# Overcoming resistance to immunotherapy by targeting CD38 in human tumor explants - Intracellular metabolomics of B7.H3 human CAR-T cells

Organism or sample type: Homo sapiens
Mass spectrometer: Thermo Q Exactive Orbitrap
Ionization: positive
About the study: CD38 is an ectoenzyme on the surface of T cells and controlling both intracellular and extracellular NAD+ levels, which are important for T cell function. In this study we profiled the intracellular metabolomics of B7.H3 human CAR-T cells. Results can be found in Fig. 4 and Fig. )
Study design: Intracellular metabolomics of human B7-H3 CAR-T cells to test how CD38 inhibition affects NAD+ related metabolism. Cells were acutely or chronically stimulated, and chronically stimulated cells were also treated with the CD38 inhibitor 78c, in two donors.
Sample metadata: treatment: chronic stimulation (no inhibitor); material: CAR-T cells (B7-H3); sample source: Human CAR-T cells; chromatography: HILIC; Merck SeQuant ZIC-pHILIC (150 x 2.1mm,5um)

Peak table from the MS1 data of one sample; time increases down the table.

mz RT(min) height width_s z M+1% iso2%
202.109 2.26 6.3e5 9 - - -
232.120 2.26 6.2e5 7 - - -
246.135 2.26 5.9e5 10 - - -
184.108 2.26 5.8e5 9 - - -
176.093 2.26 5.5e5 13 - - -
195.088 2.26 5.4e5 7 - - -
203.093 2.26 5.0e5 10 - - -
219.124 2.26 4.7e5 14 - - -
180.087 2.26 4.3e5 16 - - -
187.098 2.26 4.1e5 19 - - -
228.124 2.26 3.7e5 27 - - -
257.150 2.26 3.0e5 30 - - -
135.067 2.26 3.0e5 21 - - -
152.082 2.28 2.4e6 15 - - -
113.071 2.28 1.2e6 7 - - -
193.109 2.28 1.2e6 5 - - -
233.104 2.28 1.1e6 17 - - -
139.098 2.28 9.8e5 6 - - -
128.082 2.28 8.3e5 9 - - -
144.113 2.28 7.8e5 3 - - -
138.103 2.28 7.6e5 6 - - -
125.108 2.28 5.4e5 24 - - -
156.102 2.30 3.2e5 42 - - -
120.066 2.30 2.6e5 30 - - -
814.688 2.30 2.5e5 21 - - -
281.125 2.30 2.4e5 9 - - -
270.109 2.32 2.3e6 27 - - -
274.092 2.32 1.7e6 14 - - -
342.093 2.32 1.4e6 34 1 15 -
430.390 2.32 1.2e6 45 - - -
180.066 2.32 1.0e6 20 - - -
212.150 2.32 1.0e6 15 - - -
283.030 2.32 8.9e5 28 - - -
200.056 2.32 8.2e5 13 - - -
133.076 2.32 5.7e5 25 - - -
211.046 2.32 4.8e5 25 - - -
201.040 2.32 4.7e5 15 - - -
140.035 2.32 4.1e5 10 - - -
277.130 2.32 4.0e5 44 - - -
277.043 2.32 3.1e5 22 - - -
240.064 2.32 2.7e5 22 - - -
186.160 2.32 2.6e5 56 - - -
334.104 2.32 2.5e5 13 - - -
226.108 2.32 2.4e5 14 - - -
139.123 2.34 7.4e5 16 - - -
305.077 2.34 4.9e5 21 - - -
102.092 2.34 3.1e5 85 - - -
328.151 2.36 6.4e5 31 - - -
252.134 2.36 4.3e5 31 - - -
117.102 2.36 3.5e5 25 - - -
156.066 2.38 2.3e6 13 - - -
199.072 2.38 1.8e6 17 - - -
139.087 2.40 1.3e6 20 - - -
167.089 2.40 5.5e5 16 - - -
241.119 2.40 4.4e5 35 - - -
168.079 2.42 6.3e5 16 - - -
171.065 2.42 3.7e5 15 - - -
138.079 2.44 1.9e6 13 - - -
241.082 2.44 1.8e6 24 1 13 -
178.061 2.44 9.8e5 13 - - -
201.076 2.44 6.1e5 14 - - -
308.088 2.44 3.7e5 27 - - -
120.068 2.44 3.7e5 19 - - -
174.113 2.44 3.5e5 39 - - -
173.129 2.44 3.3e5 21 - - -
293.038 2.44 3.1e5 17 - - -
261.048 2.44 2.7e5 29 - - -
169.134 2.46 1.6e6 16 - - -
227.176 2.46 6.4e5 19 - - -
85.040 2.46 5.8e5 14 - - -
144.066 2.46 5.5e5 15 - - -
193.098 2.46 4.8e5 24 - - -
178.087 2.46 3.7e5 28 - - -
191.082 2.46 3.6e5 29 - - -
190.061 2.46 2.9e5 9 - - -
200.092 2.46 2.9e5 21 - - -
154.087 2.46 2.6e5 20 - - -
240.094 2.46 2.5e5 20 - - -
160.076 2.48 2.4e6 12 1 10 -
203.103 2.48 1.7e6 19 - - -
155.045 2.48 8.4e5 15 - - -
124.076 2.48 7.2e5 9 - - -
154.050 2.48 6.4e5 17 - - -
329.135 2.48 3.1e5 24 - - -
220.072 2.48 3.0e5 30 - - -
267.098 2.50 2.2e6 17 1 12 -
222.053 2.50 1.5e6 12 - - -
198.053 2.50 1.3e6 12 - - -
236.103 2.50 1.0e6 31 - - -
109.076 2.50 4.9e5 26 - - -
196.080 2.50 4.8e5 17 - - -
136.064 2.50 4.7e5 13 - - -
172.097 2.50 3.9e5 22 - - -
203.082 2.50 3.4e5 23 - - -
152.071 2.50 2.8e5 22 - - -
295.093 2.52 1.1e6 21 - - -
317.075 2.52 9.0e5 17 - - -
255.061 2.52 8.3e5 22 - - -
220.082 2.52 7.2e5 14 - - -
177.066 2.52 7.0e5 30 - - -
239.062 2.52 6.2e5 14 - - -
285.108 2.52 5.6e5 26 - - -
271.056 2.52 4.5e5 23 - - -
203.055 2.52 3.8e5 14 - - -
428.131 2.52 3.3e5 20 - - -
287.088 2.52 3.0e5 29 - - -
239.057 2.52 3.0e5 20 - - -
265.112 2.52 3.0e5 22 - - -
185.045 2.52 3.0e5 12 - - -
145.050 2.52 2.9e5 12 - - -
123.092 2.52 2.6e5 17 - - -
165.066 2.54 1.2e6 50 - - -
222.040 2.54 9.6e5 19 - - -
277.082 2.54 7.6e5 21 - - -
280.093 2.54 3.4e5 49 - - -
299.088 2.55 3.8e5 42 - - -
295.140 2.55 3.0e5 57 - - -
168.079 2.55 2.3e5 9 - - -
138.092 2.57 4.4e5 16 - - -
432.115 2.57 4.0e5 13 - - -
271.043 2.59 5.9e5 10 - - -
175.087 2.59 3.3e5 14 - - -
243.106 2.59 2.9e5 16 - - -
256.065 2.59 2.6e5 7 - - -
153.066 2.61 2.0e6 21 - - -
123.067 2.61 1.2e6 8 - - -
193.109 2.61 1.1e6 5 - - -
175.098 2.61 9.7e5 5 - - -
402.358 2.61 8.3e5 35 - - -
181.109 2.61 8.2e5 5 - - -
194.081 2.61 7.4e5 24 - - -
169.109 2.61 6.8e5 13 - - -
208.120 2.61 6.7e5 10 - - -
218.103 2.61 6.6e5 15 - - -
245.114 2.61 5.8e5 19 - - -
117.066 2.61 5.2e5 9 - - -
161.082 2.61 4.8e5 10 - - -
142.098 2.61 4.2e5 13 - - -
110.060 2.61 4.2e5 16 - - -
214.108 2.61 3.9e5 13 - - -
257.063 2.61 3.6e5 15 - - -
258.109 2.61 3.5e5 16 - - -
180.113 2.61 2.7e5 7 - - -
249.061 2.61 2.7e5 8 - - -
129.066 2.61 2.4e5 17 - - -
127.050 2.63 1.6e6 13 - - -
182.082 2.63 1.3e6 15 - - -
139.051 2.63 8.1e5 36 - - -
260.077 2.63 4.0e5 29 - - -
194.093 2.65 1.9e6 22 1 12 -
208.072 2.65 8.7e5 15 - - -
116.017 2.65 5.2e5 13 - - -
133.086 2.65 4.3e5 16 - - -
198.096 2.65 3.5e5 22 - - -
286.104 2.65 3.2e5 23 - - -
223.093 2.65 2.7e5 19 - - -
245.077 2.65 2.7e5 10 - - -
228.048 2.67 2.0e6 15 - - -
229.071 2.67 8.8e5 14 - - -
130.087 2.67 8.5e5 17 - - -
183.113 2.67 6.7e5 36 - - -
113.035 2.67 5.6e5 12 - - -
189.059 2.67 5.5e5 19 - - -
184.085 2.67 4.7e5 17 - - -
157.072 2.67 3.3e5 17 - - -
128.144 2.67 3.3e5 142 - - -
112.076 2.67 3.1e5 31 - - -
173.079 2.69 2.4e6 10 - - -
268.129 2.69 1.6e6 37 1 16 -
242.285 2.69 1.2e6 24 1 20 -
89.060 2.69 1.2e6 14 - - -
157.170 2.69 7.7e5 43 - - -
256.082 2.69 6.8e5 16 - - -
230.066 2.69 4.5e5 15 - - -
205.059 2.69 2.5e5 9 - - -
189.114 2.71 6.9e5 17 - - -
185.056 2.71 3.3e5 17 - - -
156.085 2.73 2.0e6 30 - - -
182.045 2.73 8.0e5 24 - - -
304.300 2.73 4.1e5 31 - - -
105.045 2.73 3.0e5 14 - - -
125.060 2.73 2.7e5 10 - - -
166.090 2.75 1.3e6 8 - - -
146.045 2.75 1.2e6 9 - - -
228.087 2.75 8.4e5 28 - - -
198.077 2.75 6.7e5 31 - - -
283.093 2.75 5.9e5 24 - - -
206.139 2.75 4.8e5 15 - - -
205.098 2.75 3.8e5 17 - - -
214.071 2.77 2.1e6 28 1 11 -
297.108 2.77 2.1e6 34 1 12 -
157.097 2.77 7.1e5 21 - - -
307.093 2.77 7.1e5 20 - - -
187.061 2.77 6.7e5 14 - - -
271.093 2.77 5.6e5 36 - - -
250.092 2.77 4.0e5 19 - - -
351.167 2.77 3.4e5 42 - - -
347.085 2.77 2.9e5 14 - - -
178.109 2.77 2.8e5 12 - - -
140.034 2.77 2.8e5 26 - - -
168.079 2.79 3.2e5 6 - - -
210.076 2.79 3.2e5 23 - - -
298.097 2.79 3.1e5 16 - - -
166.090 2.81 2.0e6 7 - - -
155.101 2.81 3.8e5 14 - - -
262.092 2.83 9.4e5 27 - - -
229.082 2.83 7.6e5 27 - - -
199.108 2.83 7.2e5 24 - - -
131.082 2.83 6.4e5 19 - - -
176.056 2.83 3.3e5 7 - - -
287.124 2.83 3.3e5 30 - - -
292.029 2.83 2.8e5 10 - - -
281.113 2.83 2.7e5 40 - - -
371.156 2.83 2.6e5 14 - - -
312.119 2.83 2.5e5 33 - - -
206.066 2.85 2.3e6 12 - - -
166.154 2.85 7.2e5 34 - - -
166.074 2.85 4.0e5 24 - - -
166.083 2.85 3.9e5 38 - - -
374.327 2.85 3.0e5 20 - - -
327.067 2.85 2.5e5 9 - - -
140.107 2.85 2.5e5 21 - - -
320.124 2.86 3.9e5 55 - - -
150.068 2.86 2.7e5 17 - - -
404.230 2.86 2.5e5 21 - - -
128.052 2.88 2.3e6 3 - - -
202.181 2.88 2.3e6 22 1 16 -
100.076 2.88 1.3e6 27 - - -
138.055 2.88 1.2e6 21 - - -
196.061 2.88 1.0e6 22 - - -
121.076 2.88 9.3e5 54 - - -
142.050 2.88 7.2e5 15 - - -
183.096 2.88 3.5e5 21 - - -
332.172 2.88 2.9e5 17 - - -
266.114 2.90 1.1e6 64 - - -
329.098 2.90 5.9e5 68 - - -
143.046 2.90 5.7e5 12 - - -
125.035 2.90 4.7e5 15 - - -
188.082 2.90 3.8e5 16 - - -
165.086 2.90 3.0e5 37 - - -
157.050 2.90 2.7e5 12 - - -
280.103 2.92 1.2e6 21 1 14 -
131.061 2.92 5.5e5 14 - - -
122.060 2.92 3.0e5 17 - - -
163.087 2.92 2.4e5 8 - - -
184.097 2.92 2.4e5 8 - - -
127.055 2.94 1.5e6 8 - - -
108.045 2.94 6.9e5 24 - - -
118.050 2.94 5.3e5 9 - - -
217.071 2.94 4.3e5 15 - - -
254.064 2.94 4.2e5 14 - - -
227.055 2.94 4.2e5 31 - - -
206.029 2.94 3.8e5 9 - - -
148.063 2.94 3.0e5 52 - - -
149.065 2.94 2.9e5 42 - - -
144.982 2.96 1.6e6 54 - - -
242.223 2.96 6.3e5 54 - - -
243.115 2.96 4.5e5 9 - - -
170.081 2.96 4.0e5 27 - - -
168.098 2.96 3.4e5 33 - - -
134.076 2.96 3.4e5 6 - - -
271.129 2.96 3.0e5 26 - - -
379.162 2.96 2.7e5 23 - - -
107.061 2.98 1.3e6 36 - - -
166.156 2.98 6.7e5 21 - - -
273.108 2.98 6.7e5 24 - - -
252.108 2.98 5.4e5 20 - - -
134.086 2.98 5.0e5 9 - - -
124.052 2.98 4.1e5 6 - - -
276.072 2.98 4.1e5 12 - - -
327.119 2.98 3.4e5 13 - - -
282.109 2.98 3.1e5 50 - - -
231.098 3.00 1.9e6 14 - - -
208.072 3.00 8.7e5 14 - - -
123.059 3.00 5.5e5 9 - - -
79.021 3.00 5.0e5 9 - - -
197.045 3.00 2.9e5 10 - - -
205.109 3.02 7.7e5 20 - - -
235.119 3.02 6.0e5 23 - - -
262.119 3.02 4.0e5 16 - - -
404.157 3.02 3.3e5 42 - - -
190.050 3.02 2.9e5 30 - - -
108.068 3.02 2.9e5 15 - - -
307.140 3.02 2.6e5 30 - - -
152.082 3.04 2.4e6 24 - - -
151.098 3.04 2.3e6 5 - - -
116.071 3.04 1.9e6 13 - - -
163.098 3.04 1.8e6 5 - - -
179.093 3.04 1.4e6 5 - - -
169.061 3.04 1.3e6 14 - - -
85.076 3.04 1.2e6 5 - - -
228.269 3.04 1.1e6 27 1 19 -
175.098 3.04 1.1e6 5 - - -
155.093 3.04 1.1e6 5 - - -
126.103 3.04 1.1e6 5 - - -
193.109 3.04 1.0e6 6 - - -
117.066 3.04 1.0e6 5 - - -
128.082 3.04 9.1e5 5 - - -
181.109 3.04 9.0e5 6 - - -
145.098 3.04 8.6e5 5 - - -
149.082 3.04 8.6e5 13 - - -
180.077 3.04 8.6e5 15 - - -
111.092 3.04 8.5e5 5 - - -
165.078 3.04 8.1e5 5 - - -
150.103 3.04 8.0e5 6 - - -
250.130 3.04 8.0e5 9 - - -
115.087 3.04 8.0e5 7 - - -
178.109 3.04 7.7e5 7 - - -
144.113 3.04 7.5e5 5 - - -
165.114 3.04 7.4e5 12 - - -
141.077 3.04 7.4e5 8 - - -
202.109 3.04 7.4e5 6 - - -
208.120 3.04 7.3e5 8 - - -
169.109 3.04 7.3e5 14 - - -
139.098 3.04 7.2e5 5 - - -
232.119 3.04 7.0e5 6 - - -
168.113 3.04 6.8e5 9 - - -
102.066 3.04 6.8e5 9 - - -
114.055 3.04 6.7e5 13 - - -
194.104 3.04 6.6e5 12 - - -
176.093 3.04 6.6e5 7 - - -
242.066 3.04 6.5e5 14 - - -
138.103 3.04 6.5e5 14 - - -
234.135 3.04 6.4e5 24 - - -
191.093 3.04 6.4e5 33 - - -
267.145 3.04 6.3e5 24 - - -
244.095 3.04 6.3e5 12 - - -
161.082 3.04 6.3e5 8 - - -
220.120 3.04 6.3e5 7 - - -
89.071 3.04 6.3e5 14 - - -
217.120 3.04 6.3e5 7 - - -
103.087 3.04 6.2e5 15 - - -
169.134 3.04 5.9e5 17 - - -
164.094 3.04 5.9e5 6 - - -
218.103 3.04 5.7e5 17 - - -
130.098 3.04 5.6e5 8 - - -
153.077 3.04 5.4e5 13 - - -
166.086 3.04 5.2e5 20 - - -
141.103 3.04 4.4e5 14 - - -
142.061 3.04 4.3e5 12 - - -
285.146 3.04 4.0e5 12 - - -
183.088 3.04 3.9e5 8 - - -
223.119 3.04 3.8e5 14 - - -
259.130 3.04 3.7e5 17 - - -
180.113 3.04 3.7e5 20 - - -
221.104 3.04 3.5e5 19 - - -
294.077 3.04 3.5e5 17 - - -
204.124 3.04 3.5e5 45 - - -
214.109 3.04 3.4e5 8 - - -
192.114 3.04 3.3e5 27 - - -
135.056 3.04 3.3e5 28 - - -
108.056 3.04 3.0e5 16 - - -
159.077 3.04 3.0e5 12 - - -
230.140 3.04 2.9e5 13 - - -
298.140 3.04 2.7e5 27 - - -
154.087 3.04 2.7e5 64 - - -
135.079 3.04 2.5e5 10 - - -
237.135 3.04 2.5e5 56 - - -
158.082 3.06 3.5e5 97 - - -
341.098 3.06 2.4e5 17 - - -
455.160 3.08 3.9e5 21 - - -
235.082 3.08 3.5e5 15 - - -
270.109 3.10 5.2e5 20 - - -
119.061 3.10 4.6e5 22 - - -
229.109 3.10 2.5e5 43 - - -
155.093 3.12 9.4e5 6 - - -
139.098 3.12 7.8e5 5 - - -
168.113 3.12 7.7e5 5 - - -
156.077 3.12 7.5e5 10 - - -
168.077 3.12 5.9e5 21 - - -
209.104 3.12 3.8e5 13 - - -
177.077 3.12 3.3e5 27 - - -
216.124 3.12 2.9e5 16 - - -
210.124 3.12 2.4e5 31 - - -
290.070 3.14 9.2e5 20 - - -
166.074 3.14 3.2e5 38 - - -
242.103 3.14 3.0e5 13 - - -
425.138 3.14 2.8e5 19 - - -
211.072 3.16 2.2e6 16 - - -
264.108 3.16 2.1e6 23 1 12 -
228.098 3.16 1.1e6 24 - - -
222.088 3.16 6.0e5 26 - - -
130.050 3.16 4.6e5 22 - - -
166.121 3.16 3.4e5 41 - - -
160.061 3.18 1.4e6 16 - - -
296.061 3.18 1.1e6 12 - - -
248.113 3.18 8.4e5 23 - - -
180.087 3.18 7.8e5 16 - - -
166.042 3.18 6.1e5 31 - - -
112.040 3.18 5.8e5 14 - - -
160.087 3.18 5.1e5 15 - - -
235.069 3.18 4.7e5 12 - - -
184.080 3.18 2.9e5 15 - - -
238.083 3.18 2.9e5 29 - - -
132.066 3.19 6.8e5 14 - - -
168.066 3.21 2.1e6 13 - - -
174.076 3.21 1.8e6 13 - - -
212.103 3.21 1.2e6 48 - - -
313.103 3.21 1.2e6 16 1 18 -
224.103 3.21 7.8e5 47 - - -
